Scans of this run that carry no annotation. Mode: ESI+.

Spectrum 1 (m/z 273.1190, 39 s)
main peaks, over 15% | 273.1194,155.0564,137.0459,86.0356
other peaks, up to 15% | 255.1077,232.0278,223.0816,179.0937,173.0672,156.0406,146.0561,125.0453,113.0464,101.0605,83.0497

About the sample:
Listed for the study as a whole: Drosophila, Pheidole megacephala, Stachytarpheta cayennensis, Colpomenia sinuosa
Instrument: Q Exactive
Latitude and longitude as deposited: 21.63 N, 158.04 W
Material: insect
Extract: methanol-water (4:1)
Method: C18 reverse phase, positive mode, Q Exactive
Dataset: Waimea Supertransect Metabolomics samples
